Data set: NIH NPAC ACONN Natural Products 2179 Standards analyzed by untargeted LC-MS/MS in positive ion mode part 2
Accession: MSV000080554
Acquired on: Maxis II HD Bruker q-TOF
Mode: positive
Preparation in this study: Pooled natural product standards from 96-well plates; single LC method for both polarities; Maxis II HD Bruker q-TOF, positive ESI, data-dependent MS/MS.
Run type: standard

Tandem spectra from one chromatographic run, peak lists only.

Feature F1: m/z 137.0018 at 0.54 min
**large** 86.992 95.009 95.998 104.014
**medium** 76.997 77.987 86.005 97.003 116.007
**small** 70.897 70.979 74.975 85.988 87.998 94.036 94.896 97.990 98.919 100.934 102.939 104.999 109.989 116.148 118.947 125.009 125.989 134.918

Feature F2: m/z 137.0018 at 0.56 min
**large** 77.988 86.993 95.008 95.998 104.014
**medium** 76.999 86.004 86.978 97.005 116.005
**small** 69.986 74.967 78.988 87.022 87.992 89.999 90.948 99.005 102.952 105.011 107.009 108.998 109.988 119.917 120.965 122.086

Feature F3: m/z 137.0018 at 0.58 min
**large** 86.992 95.009 95.999 104.014
**medium** 77.988 78.996 86.002 87.999 97.005 116.005
**small** 76.997 77.969 78.014 86.967 88.989 89.995 90.024 90.071 90.947 91.982 93.091 94.979 102.952 107.002 107.988 111.023 114.012 124.969

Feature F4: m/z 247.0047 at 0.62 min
**large** 143.983 159.007 168.992 171.905 186.928 187.002
**medium** 125.001 125.973 140.997 143.012 153.895 168.918 189.916
**small** 90.902 95.053 99.004 108.914 127.987 141.138 149.004 155.892 166.996 169.912 171.978 183.033 185.005 186.962 204.939

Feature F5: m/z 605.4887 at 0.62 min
**large** 152.946 170.958 545.491
**medium** 137.924 150.951 155.933 168.964 188.969 545.986 546.484 575.492
**small** 135.924 153.943 171.946 173.941 216.977 247.934 250.925 319.934 321.934 453.969 536.505 544.493 565.958 566.489 566.959 567.003 567.477

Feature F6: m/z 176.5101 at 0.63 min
**large** 95.009 104.014
**medium** 86.003 86.994 96.004 116.006 125.011 146.007
**small** 76.997 77.988 105.013 107.001 117.002 118.002

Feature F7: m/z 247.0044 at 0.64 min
**large** 143.013 143.984 159.008 168.992 171.903 186.929 187.002
**medium** 90.905 97.008 108.911 125.002 125.972 127.988 140.997 153.894 168.917 189.913
**small** 79.019 80.992 99.003 113.023 158.002 169.088 171.975 173.863 173.901 178.947 204.939

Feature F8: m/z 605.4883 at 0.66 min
**large** 152.947 170.957 545.486
**medium** 137.921 155.934 168.963 188.969 247.932 489.487 536.488 545.990 575.489
**small** 95.010 150.949 171.958 172.953 185.948 245.936 254.976 259.929 432.937 453.952 544.492 546.500 556.990 565.976 566.972 575.994

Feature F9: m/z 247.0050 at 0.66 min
**large** 143.012 143.983 159.007 186.929 187.001
**medium** 90.902 108.914 125.000 125.976 140.998 153.894 168.916 168.993 171.906 189.915
**small** 97.007 98.955 99.001 110.978 118.912 126.926 142.973 151.969 155.890 171.978 187.928 204.943 227.972

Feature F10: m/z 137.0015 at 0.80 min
**large** 86.992 95.010 96.000 104.015
**medium** 77.987 86.004 97.008 99.007 105.012 116.004 118.950
**small** 70.956 74.974 78.938 87.927 87.996 90.941 108.994 109.983

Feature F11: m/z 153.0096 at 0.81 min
**large** 97.007 110.019
**medium** 72.939 79.022 101.009 104.995 118.015 123.009 132.015 140.980 141.017 141.990
**small** 78.999 88.993 90.950 100.006 104.959 108.986 109.012 114.002 117.915 118.982 120.923 122.964 123.994 127.029 138.950 138.999

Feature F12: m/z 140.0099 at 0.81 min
**large** 97.008
**medium** 78.994 80.991 87.966 90.981 99.003 106.955 106.993 119.016 125.003 127.001 131.994
**small** 81.017 107.967 125.973 127.969 137.938

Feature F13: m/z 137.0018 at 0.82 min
**large** 77.988 86.004 86.992 95.010 95.998 104.015 116.006
**medium** 76.999 102.955 108.010
**small** 78.014 84.957 87.051 87.974 90.947 94.098 95.089 97.005 99.007 105.018 107.986 108.967 118.948 124.864 125.008 134.917

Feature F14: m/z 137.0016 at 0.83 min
**large** 86.002 86.992 95.009 96.000 104.015 116.005
**medium** 76.997 77.986 79.020 90.868 97.004 125.013
**small** 70.958 72.942 78.998 87.927 87.997 88.989 103.944 105.012 106.857 106.925 107.020 110.990 113.011 115.937 120.966

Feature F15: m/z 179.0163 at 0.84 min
**large** 101.004 159.007
**medium** 97.005 124.963 134.958 140.011 142.974
**small** 96.010 107.016 109.998 110.011 111.000 118.001 119.015 122.946 126.981 132.851 139.966 140.995 143.981 149.006 150.950 152.963 158.982 161.933 173.022 174.987 177.016

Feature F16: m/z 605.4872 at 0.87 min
**large** 152.946 170.957 545.492
**medium** 123.993 137.922 155.934 172.956 188.967 247.933 321.940 433.952 536.486 544.498 545.427 545.987 546.485 566.485 575.492 576.498
**small** 150.950 153.947 161.046 173.946 175.991 319.933 407.004 565.962 567.486

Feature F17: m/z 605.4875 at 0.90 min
**large** 152.947 170.957 545.490
**medium** 137.922 155.932 168.964 171.960 173.945 188.967 245.942 536.484 544.502 545.996 546.490 565.972 566.490 575.496
**small** 150.954 153.948 154.949 172.957 247.935 321.926 441.466 453.952 489.475 536.994 575.995

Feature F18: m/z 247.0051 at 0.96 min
**large** 143.011 143.984 153.894 159.008 171.905 186.927 187.001
**medium** 90.905 125.002 140.996 168.920 168.990 204.942
**small** 89.939 108.907 109.979 125.972 144.016 144.933 152.984 154.902 156.971 166.995 171.978 186.977 188.006 189.914 247.004

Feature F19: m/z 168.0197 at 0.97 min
**large** 100.001 101.998 108.017 138.019
**medium** 87.021 96.026 101.001 109.008 110.013 111.003 131.009
**small** 79.003 88.008 90.986 91.986 92.001 92.995 97.991 99.013 103.974 108.956 112.011 116.996 135.930 139.993 152.001 153.967 155.024

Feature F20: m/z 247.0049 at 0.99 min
**large** 143.014 159.007 171.903 186.927 187.001
**medium** 90.903 97.005 99.001 108.915 125.001 125.972 140.996 143.982 153.895 168.917 168.993 189.912
**small** 72.075 83.114 92.911 142.987 144.882 153.937 166.996 170.956 172.906 185.009 187.928

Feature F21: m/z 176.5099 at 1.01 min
**large** 95.009 104.014
**medium** 86.003 86.993 96.004 116.006 125.011 146.007
**small** 76.998 77.987 97.003 105.012 107.000 107.991 137.001

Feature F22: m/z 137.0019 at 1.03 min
**large** 86.993 95.008 95.999 104.015
**medium** 77.989 86.002 125.009
**small** 72.990 74.013 76.994 85.951 87.997 89.982 97.004 99.003 100.938 102.951 103.975 108.011 109.988 116.004

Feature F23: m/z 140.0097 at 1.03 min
**large** 97.007 99.004
**medium** 78.997 80.980 96.971 107.002 110.007 110.985 117.013 124.964 136.978
**small** 92.971 108.961 108.992 118.991 122.968 125.958 127.001

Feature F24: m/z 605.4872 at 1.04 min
**large** 152.947 170.958 545.482
**medium** 137.925 155.934 168.960 188.968 319.940 545.989 575.490 575.994
**small** 95.012 114.985 150.950 172.954 247.931 254.972 256.965 321.926 342.928 451.023 488.703 515.969 546.984 566.482 566.987 576.496 577.994

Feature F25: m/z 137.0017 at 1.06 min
**large** 95.009 95.997 104.014
**medium** 77.987 86.005 86.991 87.928 97.010 116.009 125.009
**small** 77.000 77.969 81.996 87.998 94.980 95.119 96.062 100.001 101.995 105.004 107.990 116.102 116.907 117.000

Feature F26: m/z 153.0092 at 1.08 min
**large** 78.996 97.007 101.014
**medium** 90.946 90.981 109.009 110.016 118.015 118.985 123.008 124.985 140.977 141.018
**small** 74.932 88.961 88.991 91.952 96.965 104.960 104.998 106.975 108.992 120.024 120.939 122.970 127.001 139.001 141.990

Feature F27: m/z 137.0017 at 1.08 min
**large** 86.992 95.009 95.999 104.014
**medium** 77.985 86.004 87.999 88.999 99.006 108.013 116.006 125.011
**small** 69.990 72.937 77.000 77.914 78.994 88.936 92.031 100.938 103.903 104.998 106.999 107.987 109.989 116.996 118.946 120.962

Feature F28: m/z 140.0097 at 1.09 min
**large** 78.997 97.006 99.005 124.964
**medium** 76.979 87.997 88.991 89.995 111.998 118.018 119.015 120.990 125.956 125.971 126.980 129.967
**small** 90.978 94.991 106.966 109.012 109.978 110.984

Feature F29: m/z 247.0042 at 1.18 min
**large** 140.998 143.012 143.983 153.895 159.007 168.919 168.992 186.928 187.002
**medium** 90.900 109.979 125.002 171.906 189.917
**small** 80.990 105.032 108.913 125.972 126.997 127.987 132.940 134.952 137.033 155.894 160.017 166.982 182.026 208.080

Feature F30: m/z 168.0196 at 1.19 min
**large** 100.001 101.999 108.017 109.001 138.018
**medium** 90.947 90.996 96.025 101.004 102.995 107.118 110.006 138.992 152.006 152.917 152.951
**small** 88.008 90.007 91.985 92.990 99.004 104.026 111.004 117.022 118.011 127.990 130.003 137.121

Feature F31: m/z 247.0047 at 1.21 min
**large** 125.001 143.012 143.983 159.007 168.989 171.904 186.927 187.002
**medium** 90.903 140.996 153.892 168.916 189.918
**small** 80.993 81.033 99.006 105.045 108.912 109.982 118.915 125.975 127.987 140.977 144.948 152.013 162.004 163.955 204.936

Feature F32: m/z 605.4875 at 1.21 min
**large** 170.959 545.486
**medium** 152.947 153.949 155.932 173.946 188.972 247.933 545.996 546.484 566.478 575.488
**small** 123.012 136.034 137.921 150.950 154.938 171.959 230.929 238.964 264.928 330.962 388.395 431.945 449.019 489.483 566.383 566.947

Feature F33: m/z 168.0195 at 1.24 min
**large** 100.001 101.998 108.018 109.007 138.020
**medium** 69.989 79.020 87.022 88.994 90.947 91.974 92.990 100.990 101.007 110.003 111.002 118.011 120.983 138.993 151.999 155.022
**small** 101.074 102.968 103.972 116.020 117.021 120.008 134.957

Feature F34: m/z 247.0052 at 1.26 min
**large** 143.013 143.983 159.007 168.919 186.928 187.001
**medium** 90.904 125.001 140.997 153.891 168.993 171.905 189.913
**small** 87.908 108.916 109.979 116.969 116.992 125.976 126.917 126.995 147.967 170.012 171.864 171.981 173.905 186.104 204.936

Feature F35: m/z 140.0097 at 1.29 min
**large** 88.991 97.009 99.002
**medium** 76.964 78.997 79.022 80.993 104.966 110.012 111.992 115.016 116.970 120.990 124.960 125.001 126.010 127.885 128.998
**small** 107.941 109.981

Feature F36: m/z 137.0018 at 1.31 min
**large** 86.993 95.009 95.998 104.014
**medium** 77.985 86.004 95.976 116.006 125.013
**small** 73.976 87.085 95.040 97.003 108.963 118.006 119.002

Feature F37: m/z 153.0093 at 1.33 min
**large** 78.994 97.008
**medium** 90.981 101.013 104.996 109.013 110.018 118.014 123.011 140.978 141.015 141.989
**small** 88.992 89.967 95.012 99.002 104.957 108.991 111.023 115.006 117.000 121.028 123.976 131.015 132.011 140.008 144.933

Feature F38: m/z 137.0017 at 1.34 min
**large** 86.992 95.010 96.000
**medium** 77.988 86.000 104.016 105.003
**small** 74.973 76.999 80.011 87.926 89.982 99.993 116.017 123.978 125.006

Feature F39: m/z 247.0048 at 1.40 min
**large** 143.011 159.007 171.904 186.928 187.001
**medium** 90.904 125.002 140.998 143.983 153.895 168.917 168.992
**small** 108.918 109.977 124.054 125.972 126.923 141.994 144.982 146.971 155.890 157.009 161.992 166.993 171.976 176.977 184.998 189.915

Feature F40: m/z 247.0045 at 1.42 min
**large** 159.007 186.928 187.001
**medium** 90.904 125.002 140.996 143.013 143.985 153.895 168.920 168.992 171.905 204.937
**small** 88.991 99.004 120.044 123.006 126.924 135.922 154.936 158.974 160.013 171.874 171.995 186.954 188.007 189.916 221.869

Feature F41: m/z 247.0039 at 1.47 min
**large** 143.012 143.983 153.892 159.006 171.905 186.929 187.000
**medium** 90.904 125.002 125.973 126.923 140.997 168.917 168.992 189.915 204.941
**small** 79.054 91.905 98.990 107.049 108.912 109.980 122.990 127.984 128.963 144.934 153.011 177.018

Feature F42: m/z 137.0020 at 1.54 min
**large** 86.002 86.992 95.010 95.998 104.015
**medium** 76.999 77.988 87.934 95.981
**small** 72.934 79.020 79.057 87.992 91.972 97.000 99.004 100.983 109.990 110.998 116.005

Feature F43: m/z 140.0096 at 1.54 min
**large** 97.008 99.006
**medium** 72.933 96.885 110.985 120.018 122.946 122.971 123.996 124.964
**small** 127.950

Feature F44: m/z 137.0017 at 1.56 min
**large** 86.993 95.009 95.999 104.013
**medium** 76.998 77.987 86.004
**small** 80.012 87.999 88.994 90.943 96.999 99.005 106.967 107.990 114.971 116.010 117.941 118.946 120.005 122.934 125.011

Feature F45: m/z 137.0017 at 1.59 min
**large** 86.993 95.009 95.998
**medium** 86.002 87.998 104.013 116.006
**small** 69.988 74.010 77.988 80.015 85.987 87.929 90.112 96.993 98.049 101.999 103.988 107.003 108.011 116.992 135.134

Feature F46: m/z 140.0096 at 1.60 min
**large** 78.997 88.988 97.007 99.004 120.987 124.961
**medium** 80.961 90.988 108.971 110.011 124.999

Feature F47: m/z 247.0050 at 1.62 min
**large** 143.012 143.984 159.007 168.993 186.927 187.003
**medium** 90.903 108.913 109.980 125.000 140.995 153.892 168.917 171.909 171.975 189.917
**small** 97.011 126.007 126.924 127.991 140.963 142.010 144.991 145.977 155.892 156.899 161.010 188.008

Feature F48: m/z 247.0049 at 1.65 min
**large** 143.011 159.009 168.992 186.929 187.001
**medium** 90.902 125.002 125.973 140.998 143.985 153.895 153.970 168.918 171.904 189.915
**small** 97.008 99.002 108.916 108.994 109.978 118.015 120.995 133.089 157.015 169.978 171.086 173.902 187.989

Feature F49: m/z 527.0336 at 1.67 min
**large** 150.954 168.962 286.969 294.994 371.008 449.020
**medium** 152.965 158.975 192.962 194.970 196.958 204.962 210.968 216.977 234.982 244.979 260.986 268.971 274.965 276.983 280.974 297.000 304.980 310.993 328.984 353.002 372.015 467.036

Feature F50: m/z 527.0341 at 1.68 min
**large** 150.951 168.963 234.992 244.973 286.968 294.996 371.006 449.024
**medium** 134.955 152.966 158.980 160.987 170.975 192.939 192.961 200.987 204.960 216.984 226.961 228.973 236.989 260.987 298.993 304.971 310.988 312.999 450.028 467.030

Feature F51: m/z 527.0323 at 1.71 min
**large** 150.952 286.969 294.993 371.006 449.021
**medium** 152.965 168.962 170.975 176.988 192.960 198.972 204.963 210.972 216.977 226.967 228.972 234.991 242.976 244.973 260.990 268.974 295.990 304.978 328.985 370.008 372.012 450.034 467.036
